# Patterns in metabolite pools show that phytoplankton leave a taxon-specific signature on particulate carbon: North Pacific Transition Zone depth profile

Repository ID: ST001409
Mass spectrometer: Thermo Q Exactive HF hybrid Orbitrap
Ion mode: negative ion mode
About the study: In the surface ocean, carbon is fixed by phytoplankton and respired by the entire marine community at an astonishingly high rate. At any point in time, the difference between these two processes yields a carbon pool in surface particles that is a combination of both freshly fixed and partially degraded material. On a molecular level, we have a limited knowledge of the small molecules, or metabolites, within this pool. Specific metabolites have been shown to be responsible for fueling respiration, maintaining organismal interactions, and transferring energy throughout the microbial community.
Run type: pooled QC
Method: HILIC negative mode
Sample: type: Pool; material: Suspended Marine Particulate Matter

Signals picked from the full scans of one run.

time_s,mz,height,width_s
192,93.034,4.5e5,281
192,60.979,2.5e5,10
192,61.009,2.3e5,32
193,227.577,2.2e5,59
193,88.003,1.8e5,28
193,128.035,1.3e5,12
193,127.896,1.2e5,27
193,157.015,1.9e5,38
193,80.011,1.0e5,5
194,158.911,1.3e5,12
194,107.049,9.3e4,6
195,107.035,3.8e5,5
195,120.056,1.5e5,9
195,158.008,1.4e5,27
195,72.008,1.3e5,7
195,100.039,1.3e5,6
196,560.877,2.5e5,26
196,145.051,1.7e5,9
196,140.010,1.2e5,15
197,60.957,3.1e5,14
197,212.835,2.5e5,39
197,101.023,1.1e5,6
198,125.899,2.3e5,18
198,216.830,1.3e5,16
198,238.128,1.1e5,9
199,203.869,4.0e5,40
199,205.867,3.6e5,49
199,214.833,2.9e5,47
199,428.837,2.4e5,23
199,302.034,8.7e4,7
200,76.969,1.4e5,30
200,104.042,1.0e5,6
201,167.053,1.4e5,5
202,61.009,2.0e5,12
202,80.916,1.7e5,9
203,89.023,1.8e5,139
203,562.874,1.5e5,8
204,426.839,2.7e5,41
204,99.044,7.8e4,8
205,214.081,9.4e4,11
205,117.928,8.7e4,7
206,346.872,1.9e5,42
206,91.039,1.5e5,9
206,81.045,1.3e5,15
206,78.918,1.2e5,28
208,61.017,5.1e5,13
208,126.904,1.6e5,10
208,79.956,1.3e5,25
209,336.328,1.0e5,5
210,355.099,1.2e5,14
211,91.029,3.7e5,13
212,196.910,3.8e5,11
212,201.124,1.3e5,24
212,72.992,1.2e5,6
213,123.055,1.7e5,16
213,250.037,1.5e5,16
213,61.036,3.7e5,60
213,199.170,1.2e5,12
214,114.935,5.0e5,6
214,226.054,1.1e5,16
216,158.911,2.2e5,16
216,238.128,8.8e4,9
217,107.035,5.4e5,3
217,132.056,5.1e5,4
217,60.979,2.4e5,16
217,249.971,1.7e5,112
217,138.019,1.4e5,8
217,101.023,1.1e5,30
218,61.004,2.1e5,7
219,60.957,3.9e5,31
220,60.974,2.2e5,26
220,213.073,1.4e5,81
221,98.024,1.3e5,24
222,61.009,1.9e5,25
222,100.039,1.6e5,13
222,112.998,1.5e5,29
223,169.069,5.1e5,5
223,80.916,1.8e5,22
223,141.074,1.6e5,5
224,111.019,1.5e5,20
224,143.071,1.0e5,7
226,167.053,1.2e5,7
228,137.035,2.6e5,31
228,74.993,1.3e5,8
229,93.045,1.5e5,11
230,61.998,2.2e5,15
230,110.035,1.1e5,6
232,60.974,1.8e5,18
232,238.128,1.0e5,7
232,91.039,9.2e4,6
233,61.036,3.4e5,23
233,60.979,2.2e5,21
233,100.039,1.2e5,9
234,114.935,4.4e5,36
235,110.024,8.7e4,6
235,160.911,1.5e5,38
235,61.037,1.4e5,12
235,151.039,1.3e5,16
235,116.906,7.7e4,9
236,61.027,3.3e5,26
240,199.170,1.4e5,6
240,114.019,1.2e5,5
241,61.009,2.3e5,17
241,64.000,1.4e5,19
241,91.029,1.1e5,5
242,78.918,1.4e5,12
242,143.071,1.3e5,9
242,122.024,1.1e5,6
243,76.969,1.0e5,16
243,293.177,7.2e4,7
245,60.957,2.9e5,6
245,137.940,1.9e5,37
245,117.018,1.3e5,19
246,355.099,1.5e5,6
246,107.049,1.2e5,24
246,93.045,1.3e5,11
246,79.956,1.2e5,23
247,227.573,2.2e5,31
247,61.009,2.1e5,6
247,61.010,1.6e5,17
248,61.002,5.2e5,11
248,60.980,2.6e5,19
248,132.056,1.8e5,15
248,381.755,8.6e4,8
250,302.035,1.0e5,6
251,78.918,1.3e5,15
251,100.039,1.2e5,15
252,110.975,4.2e5,11
252,98.024,1.8e5,16
253,154.087,2.0e5,21
253,139.006,1.1e5,22
253,158.008,9.2e4,17
254,102.055,1.1e5,22
255,227.568,2.3e5,79
256,60.957,3.4e5,31
256,91.039,1.1e5,12
257,74.993,1.8e5,24
257,116.906,8.6e4,6
257,80.011,1.2e5,6
258,61.027,2.6e5,7
258,61.006,1.5e5,5
258,80.916,1.5e5,18
258,355.099,1.2e5,8
259,61.027,3.7e5,37
260,112.998,1.1e5,8
260,82.953,1.0e5,5
262,82.040,1.9e5,35
262,122.024,1.2e5,10
263,109.040,5.1e5,7
263,91.029,3.3e5,12
263,60.974,1.9e5,6
263,123.055,1.9e5,13
263,92.024,1.5e5,9
263,102.055,9.9e4,7
263,173.045,9.0e4,7
264,61.009,2.1e5,5
264,157.050,1.8e5,106
265,261.097,2.2e5,19
265,227.573,2.1e5,10
265,186.007,1.8e5,23
265,79.956,1.2e5,16
266,115.039,3.0e5,70
267,171.066,1.6e5,50
268,139.032,3.1e5,20
268,112.998,1.0e5,21
269,143.071,1.0e5,6
270,381.204,3.1e5,155
270,118.903,9.1e4,8
271,157.015,1.6e5,24
273,61.008,1.8e5,32
273,132.056,1.6e5,8
273,241.997,9.1e4,6
274,152.038,1.4e5,9
275,60.980,2.0e5,12
275,61.010,1.9e5,12
275,61.004,1.8e5,6
275,110.024,1.1e5,6
276,60.974,2.1e5,38
277,139.006,1.7e5,27
277,116.934,1.2e5,8
277,266.090,1.1e5,10
279,173.045,1.1e5,8
279,88.003,1.3e5,37
279,421.169,1.1e5,7
280,101.023,1.3e5,9
281,171.066,1.0e5,8
282,213.073,1.3e5,14
283,239.140,2.5e5,44
283,194.076,1.8e5,16
284,61.037,1.6e5,41
284,100.039,1.5e5,40
284,132.056,1.3e5,8
285,61.998,2.1e5,8
285,93.000,2.1e5,15
285,138.019,1.4e5,34
285,79.956,1.2e5,20
285,250.037,9.5e4,16
286,61.004,2.6e5,20
286,160.911,1.7e5,20
287,199.170,1.6e5,13
